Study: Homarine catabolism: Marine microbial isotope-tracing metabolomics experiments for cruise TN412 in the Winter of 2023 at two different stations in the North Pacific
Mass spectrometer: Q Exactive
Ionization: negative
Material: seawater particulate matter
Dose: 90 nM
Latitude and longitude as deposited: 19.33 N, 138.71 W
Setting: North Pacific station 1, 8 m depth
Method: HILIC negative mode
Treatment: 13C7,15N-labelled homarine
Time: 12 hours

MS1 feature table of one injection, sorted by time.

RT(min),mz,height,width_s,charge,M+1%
19.30,136.051,9.0e4,6,-,-
19.30,105.045,7.8e4,11,-,-
19.30,81.045,6.0e4,6,-,-
19.30,107.024,5.6e4,11,-,-
19.30,118.040,5.0e4,7,-,-
19.30,121.051,4.7e4,11,-,-
19.33,61.017,1.7e5,10,-,-
19.33,61.017,1.5e5,7,-,-
19.33,141.001,7.4e4,34,-,-
19.39,242.933,4.1e4,14,-,-
19.41,83.024,4.7e5,4,-,-
19.41,68.013,1.9e5,4,-,-
19.41,92.024,1.0e5,17,-,-
19.41,82.029,8.9e4,5,-,-
19.41,110.035,8.2e4,7,-,-
19.41,134.035,7.7e4,20,-,-
19.41,124.051,7.5e4,6,-,-
19.41,111.055,6.7e4,10,-,-
19.41,123.055,6.5e4,12,-,-
19.46,258.944,5.0e4,18,-,-
19.49,61.001,3.4e5,23,-,-
19.55,94.980,5.0e5,37,-,-
19.55,140.965,1.3e5,132,-,-
19.55,221.943,5.5e4,17,-,-
19.55,157.011,4.3e4,27,-,-
19.56,61.027,6.5e4,10,-,-
19.58,61.004,5.2e4,29,-,-
19.61,254.425,5.0e4,25,-,-
19.61,173.977,4.6e4,180,-,-
19.63,61.001,1.7e5,8,-,-
19.67,141.001,6.5e4,27,-,-
19.67,263.912,4.3e4,34,-,-
19.72,256.424,5.1e4,30,-,-
19.74,311.897,7.5e4,36,-,-
19.74,146.024,4.6e4,47,-,-
19.77,83.024,4.2e5,5,-,-
19.77,109.040,3.6e5,4,-,-
19.77,107.035,3.2e5,4,-,-
19.77,91.029,2.8e5,5,-,-
19.77,68.013,2.0e5,4,-,-
19.77,65.013,1.9e5,4,-,-
19.77,92.024,1.6e5,4,-,-
19.77,132.056,1.6e5,5,-,-
19.77,145.051,1.3e5,4,-,-
19.77,82.029,1.2e5,5,-,-
19.77,136.051,1.2e5,5,-,-
19.77,214.081,1.1e5,20,-,-
19.77,134.035,1.1e5,7,-,-
19.77,95.024,1.0e5,4,-,-
19.77,148.051,1.0e5,6,-,-
19.77,122.035,9.8e4,6,-,-
19.77,120.056,9.4e4,6,-,-
19.77,124.051,8.1e4,4,-,-
19.77,163.062,8.0e4,18,-,-
19.77,90.009,7.3e4,9,-,-
19.77,121.040,7.1e4,3,-,-
19.77,131.035,6.8e4,4,-,-
19.77,157.051,6.0e4,6,-,-
19.77,133.051,5.9e4,5,-,-
19.77,171.067,5.7e4,12,-,-
19.77,118.040,4.6e4,8,-,-
19.77,111.019,4.4e4,6,-,-
19.78,244.925,5.0e4,8,-,-
19.78,174.974,4.2e4,107,-,-
19.81,61.017,2.1e5,14,-,-
19.81,318.858,4.2e4,13,-,-
19.85,61.002,1.2e5,3,-,-
19.91,109.040,2.8e5,4,-,-
19.91,107.035,1.7e5,5,-,-
19.91,68.013,1.5e5,7,-,-
19.91,92.024,8.7e4,5,-,-
19.91,124.051,6.2e4,4,-,-
19.91,107.024,5.7e4,5,-,-
19.91,163.062,5.2e4,7,-,-
19.92,178.915,5.3e4,13,-,-
19.94,61.027,6.4e4,34,-,-
19.97,61.017,7.7e4,11,-,-
19.97,61.005,4.2e4,8,-,-
19.99,220.945,9.6e4,4,-,-
20.00,311.398,7.0e4,23,-,-
20.02,256.923,5.1e4,15,-,-
20.02,257.948,4.8e4,91,-,-
20.05,61.987,5.2e5,5,-,-
20.05,94.980,4.6e5,23,-,-
20.06,61.996,4.1e5,20,-,-
20.06,76.969,7.4e4,76,-,-
20.06,300.924,4.5e4,55,-,-
20.08,214.080,1.3e5,56,-,-
20.13,312.398,6.1e4,25,-,-
20.14,158.963,5.5e4,30,-,-
20.22,230.967,4.5e4,65,-,-
20.24,208.449,4.0e4,14,-,-
20.31,255.923,6.2e4,50,-,-
20.36,61.017,1.8e5,8,-,-
20.42,148.051,5.1e4,8,-,-
20.44,106.040,4.6e5,8,-,-
20.49,256.922,5.0e4,30,-,-
20.49,221.938,4.7e4,22,-,-
20.53,230.955,4.2e4,28,-,-
20.55,61.027,6.6e4,27,-,-
20.56,61.017,2.2e5,5,-,-
20.58,122.035,1.3e5,4,-,-
20.58,214.081,1.1e5,66,-,-
20.58,110.035,1.1e5,4,-,-
20.58,186.078,4.8e4,9,-,-
20.59,107.037,4.0e4,7,-,-
20.61,263.912,4.8e4,11,-,-
20.64,61.996,4.2e5,37,-,-
20.64,105.045,2.2e5,5,-,-
20.64,121.029,1.4e5,159,-,-
20.64,171.067,1.1e5,5,-,-
20.64,189.078,8.1e4,8,-,-
20.64,96.008,5.9e4,9,-,-
20.64,187.062,5.6e4,11,-,-
20.64,133.040,4.9e4,9,-,-
20.64,180.958,4.3e4,22,-,-
20.66,94.980,4.8e5,230,-,-
20.66,91.029,4.5e5,6,-,-
20.66,132.056,3.6e5,5,-,-
20.66,68.013,2.4e5,6,-,-
20.66,92.024,2.2e5,5,-,-
20.66,145.051,2.0e5,5,-,-
20.66,122.035,1.8e5,5,-,-
20.66,148.051,1.8e5,5,-,-
20.66,82.029,1.7e5,10,-,-
20.66,136.051,1.7e5,6,-,-
20.66,120.056,1.6e5,6,-,-
20.66,121.051,1.6e5,5,-,-
20.66,163.062,1.5e5,4,-,-
20.66,131.035,1.4e5,4,-,-
20.66,134.035,1.4e5,6,-,-
20.66,95.024,1.3e5,4,-,-
20.66,130.040,1.3e5,4,-,-
20.66,133.051,1.1e5,5,-,-
20.66,118.040,1.1e5,5,-,-
20.66,123.055,1.1e5,5,-,-
20.66,124.051,1.1e5,7,-,-
20.66,150.066,1.1e5,6,-,-
20.66,157.051,1.0e5,5,-,-
20.66,107.024,9.8e4,9,-,-
20.66,121.040,9.3e4,5,-,-
20.66,90.009,9.2e4,6,-,-
20.66,159.067,8.9e4,8,-,-
20.66,147.067,8.7e4,5,-,-
20.66,175.062,8.5e4,8,-,-
20.66,108.019,8.1e4,6,-,-
20.66,93.008,7.8e4,10,-,-
20.66,162.067,7.2e4,4,-,-
20.66,138.066,6.8e4,7,-,-
20.66,125.035,6.7e4,9,-,-
20.66,177.078,6.6e4,7,-,-
20.66,119.024,6.0e4,6,-,-
20.66,160.051,6.0e4,12,-,-
20.66,173.046,5.7e4,7,-,-
20.66,67.029,5.4e4,8,-,-
20.66,116.024,5.4e4,10,-,-
20.66,137.035,5.3e4,7,-,-
20.66,221.943,5.3e4,13,-,-
20.66,149.046,4.6e4,9,-,-
20.66,144.056,4.3e4,8,-,-
20.66,255.424,4.2e4,7,-,-
20.66,134.072,4.1e4,7,-,-
20.66,164.046,4.1e4,13,-,-
20.67,134.981,2.6e5,335,-,-
20.69,115.075,2.1e5,260,-,-
20.69,310.898,6.8e4,18,-,-
20.69,215.010,4.5e4,78,-,-
20.69,102.988,4.0e4,14,-,-
20.70,288.958,4.6e4,82,-,-
20.75,66.009,7.1e4,18,-,-
20.75,61.005,5.7e4,28,-,-
20.75,254.924,5.2e4,28,-,-
20.77,187.958,4.7e4,21,-,-
20.78,76.990,4.6e5,359,-,-
20.78,61.002,1.3e5,22,-,-
20.78,148.112,4.1e4,30,-,-
20.80,61.027,6.5e4,10,-,-
20.81,90.970,4.7e5,126,-,-
20.83,186.933,5.0e4,21,-,-
20.86,61.036,8.2e4,21,-,-
20.87,136.979,4.2e4,16,-,-
20.89,61.004,6.2e4,14,-,-
21.00,61.997,3.2e5,5,-,-
21.01,184.938,1.0e5,64,-,-
21.03,312.897,5.3e4,25,-,-
21.08,61.037,4.0e4,9,-,-
21.12,157.051,5.2e5,4,-,-
21.12,159.067,5.1e5,4,-,-
21.12,124.051,5.1e5,4,-,-
21.12,110.035,5.1e5,5,-,-
21.12,121.040,4.9e5,4,-,-
21.12,93.008,4.9e5,4,-,-
21.12,82.040,4.9e5,5,-,-
21.12,86.024,4.9e5,5,-,-
21.12,171.067,4.8e5,4,-,-
21.12,175.062,4.8e5,4,-,-
21.12,147.067,4.6e5,6,-,-
21.12,65.997,4.5e5,5,-,-
21.12,149.046,4.2e5,4,-,-
21.12,98.024,4.0e5,5,-,-
21.12,111.055,3.9e5,5,-,-
21.12,162.067,3.9e5,5,-,-
21.12,61.017,3.8e5,8,-,-
21.12,116.024,3.6e5,4,-,-
21.12,119.024,3.6e5,4,-,-
21.12,125.035,3.6e5,5,-,-
21.12,189.078,3.4e5,4,-,-
21.12,97.040,3.3e5,5,-,-
21.12,160.051,3.2e5,4,-,-
21.12,138.066,3.1e5,5,-,-
21.12,89.013,3.1e5,3,-,-
21.12,133.040,3.0e5,4,-,-
21.12,111.019,2.9e5,5,-,-
21.12,161.046,2.8e5,4,-,-
21.12,202.073,2.7e5,5,-,-
21.12,144.056,2.7e5,8,-,-
21.12,186.078,2.6e5,4,-,-
21.12,67.029,2.6e5,5,-,-
21.12,152.046,2.6e5,5,-,-
21.12,146.035,2.6e5,4,-,-
21.12,69.008,2.6e5,4,-,-
21.12,187.062,2.5e5,4,-,-
21.12,96.008,2.2e5,5,-,-
21.12,135.055,2.2e5,3,-,-
21.12,113.035,2.2e5,5,-,-
21.12,96.056,2.2e5,4,-,-
21.12,94.029,2.2e5,4,-,-
21.12,201.078,2.2e5,3,-,-
21.12,146.072,2.1e5,4,-,-
21.12,99.019,2.1e5,5,-,-
21.12,140.046,2.1e5,4,-,-
21.12,173.083,2.0e5,5,-,-
21.12,120.019,2.0e5,7,-,-
21.12,198.078,2.0e5,3,-,-
21.12,108.056,2.0e5,5,-,-
21.12,166.062,2.0e5,3,-,-
21.12,134.071,1.9e5,4,-,-
21.12,178.062,1.9e5,5,-,-
21.12,190.073,1.9e5,4,-,-
21.12,84.019,1.7e5,5,-,-
21.12,150.030,1.7e5,3,-,-
21.12,179.057,1.7e5,3,-,-
21.12,139.050,1.6e5,4,-,-
21.12,216.089,1.6e5,3,-,-
21.12,174.067,1.5e5,5,-,-
21.12,193.073,1.5e5,3,-,-
21.12,98.035,1.5e5,5,-,-
21.12,104.024,1.5e5,7,-,-
21.12,138.030,1.5e5,5,-,-
21.12,127.050,1.5e5,5,-,-
21.12,76.003,1.4e5,3,-,-
21.12,119.060,1.4e5,3,-,-
21.12,135.030,1.4e5,6,-,-
21.12,188.057,1.3e5,5,-,-
21.12,205.073,1.3e5,5,-,-
21.12,204.089,1.3e5,4,-,-
21.12,174.078,1.3e5,5,-,-
21.12,79.029,1.3e5,3,-,-
21.12,114.019,1.3e5,5,-,-
21.12,147.030,1.3e5,9,-,-
21.12,151.062,1.2e5,3,-,-
21.12,191.093,1.2e5,5,-,-
21.12,137.046,1.2e5,6,-,-
21.12,184.062,1.2e5,5,-,-
21.12,199.062,1.2e5,3,-,-
21.12,135.067,1.2e5,5,-,-
21.12,185.083,1.2e5,7,-,-
21.12,151.051,1.2e5,3,-,-
21.12,161.083,1.2e5,5,-,-
21.12,164.082,1.1e5,5,-,-
21.12,158.035,1.1e5,3,-,-
21.12,142.040,1.1e5,5,-,-
21.12,156.056,1.1e5,3,-,-
21.12,135.019,1.1e5,3,-,-
21.12,228.089,1.0e5,3,-,-
21.12,100.039,1.0e5,5,-,-
21.12,94.004,1.0e5,5,-,-
21.12,112.039,9.8e4,7,-,-
21.12,158.072,9.8e4,5,-,-
21.12,149.035,9.7e4,3,-,-
21.12,165.078,9.6e4,6,-,-
21.12,117.045,9.5e4,7,-,-
21.12,176.082,9.4e4,5,-,-
21.12,196.063,9.0e4,7,-,-
21.12,180.077,8.8e4,6,-,-
21.12,126.030,8.7e4,7,-,-
21.12,159.031,8.7e4,6,-,-
21.12,162.078,8.7e4,5,-,-
21.12,154.061,8.5e4,5,-,-
21.12,165.041,8.5e4,7,-,-
21.12,94.040,8.3e4,3,-,-
21.12,172.051,8.3e4,6,-,-
21.12,119.035,8.2e4,7,-,-
21.12,141.030,7.9e4,5,-,-
21.12,190.062,7.9e4,8,-,-
21.12,176.057,7.8e4,7,-,-
21.12,93.045,7.7e4,6,-,-
21.12,71.013,7.6e4,28,-,-
21.12,72.992,7.2e4,8,-,-
21.12,229.084,6.8e4,7,-,-
21.12,96.044,6.7e4,3,-,-
21.12,162.030,6.7e4,5,-,-
21.12,218.068,6.5e4,5,-,-
21.12,116.034,6.2e4,11,-,-
21.12,115.014,6.1e4,9,-,-
21.12,219.088,6.0e4,6,-,-
21.12,85.040,6.0e4,7,-,-
21.12,167.057,5.9e4,5,-,-
21.12,181.072,5.8e4,6,-,-
21.12,168.041,5.7e4,7,-,-
21.12,141.066,5.6e4,8,-,-
21.12,84.044,5.6e4,6,-,-
21.12,115.050,5.6e4,5,-,-
21.12,155.045,5.6e4,7,-,-
21.12,99.055,5.4e4,7,-,-
21.12,80.024,5.4e4,7,-,-
21.12,101.035,5.1e4,35,-,-
21.12,208.949,5.0e4,14,-,-
21.12,85.003,4.8e4,7,-,-
21.12,182.057,4.6e4,6,-,-
21.12,212.017,4.2e4,49,-,-
21.12,156.041,4.0e4,5,-,-
21.14,61.001,3.8e5,53,-,-
21.14,172.062,2.8e5,3,-,-
21.14,177.078,2.6e5,5,-,-
21.14,137.035,2.5e5,5,-,-
21.14,164.046,2.4e5,5,-,-
21.14,173.046,2.2e5,5,-,-
21.14,117.020,1.8e5,4,-,-
21.14,123.019,1.8e5,5,-,-
21.14,160.062,1.4e5,6,-,-
21.14,110.024,1.3e5,6,-,-
21.14,191.057,1.3e5,6,-,-
21.14,210.078,1.1e5,5,-,-
21.14,203.093,1.1e5,4,-,-
21.14,183.067,1.1e5,7,-,-
21.14,158.046,1.1e5,5,-,-
21.14,200.057,1.1e5,5,-,-
21.14,207.088,9.4e4,6,-,-
21.14,169.051,9.1e4,5,-,-
21.14,192.077,9.0e4,6,-,-
21.14,225.089,8.9e4,6,-,-
21.14,203.057,8.8e4,5,-,-
21.14,176.046,8.4e4,8,-,-
21.14,232.084,7.7e4,5,-,-
21.14,226.073,7.5e4,6,-,-
21.14,177.041,7.4e4,5,-,-
21.14,146.046,7.2e4,6,-,-
21.14,129.030,6.9e4,8,-,-
21.14,230.105,6.4e4,7,-,-
21.14,153.030,6.1e4,6,-,-
21.14,188.094,5.5e4,7,-,-
21.14,255.100,5.5e4,7,-,-
21.14,102.055,5.1e4,28,-,-
21.14,230.068,5.0e4,7,-,-
21.14,243.100,4.8e4,6,-,-
21.14,96.019,4.4e4,7,-,-
21.15,61.027,6.7e4,9,-,-
21.15,157.011,5.0e4,19,-,-
21.17,221.439,4.2e4,31,-,-
21.19,78.918,4.8e4,35,-,-
21.22,61.115,1.8e5,35,-,-
21.25,257.948,4.6e4,9,-,-
21.26,135.982,5.1e4,42,-,-
21.26,111.936,4.9e4,65,-,-
21.28,137.940,2.2e5,134,-,-
21.29,186.933,4.2e4,28,-,-
21.33,212.132,4.0e4,81,-,-
21.36,230.967,4.0e4,5,-,-
21.37,61.017,2.0e5,4,-,-
21.37,89.023,6.0e4,63,-,-
21.39,61.001,2.2e5,6,-,-
21.43,61.027,7.4e4,18,-,-
21.48,230.955,4.1e4,34,-,-
21.50,76.987,4.6e5,7,-,-
21.50,160.051,1.7e5,6,-,-
21.50,133.040,1.7e5,5,-,-
21.50,94.004,1.2e5,11,-,-
21.50,198.078,1.0e5,5,-,-
21.50,137.046,7.9e4,11,-,-
21.50,164.082,6.5e4,11,-,-
21.50,188.057,6.0e4,9,-,-
21.50,94.040,5.7e4,16,-,-
21.50,193.073,5.6e4,22,-,-
21.50,159.031,5.3e4,11,-,-
21.51,61.027,7.8e4,18,-,-
21.51,171.139,4.4e4,92,-,-
21.53,61.996,5.2e5,11,-,-
21.53,61.017,1.4e5,5,-,-
21.53,184.062,6.8e4,11,-,-
21.53,80.916,5.5e4,65,-,-
21.53,61.009,4.9e4,7,-,-
21.53,256.424,4.8e4,13,-,-
21.53,226.881,4.2e4,12,-,-
21.57,134.035,4.7e5,6,-,-
21.57,66.009,4.5e5,5,-,-
21.57,163.062,4.4e5,5,-,-
21.57,107.024,3.7e5,6,-,-
21.57,65.997,3.4e5,11,-,-
21.57,108.019,3.0e5,6,-,-
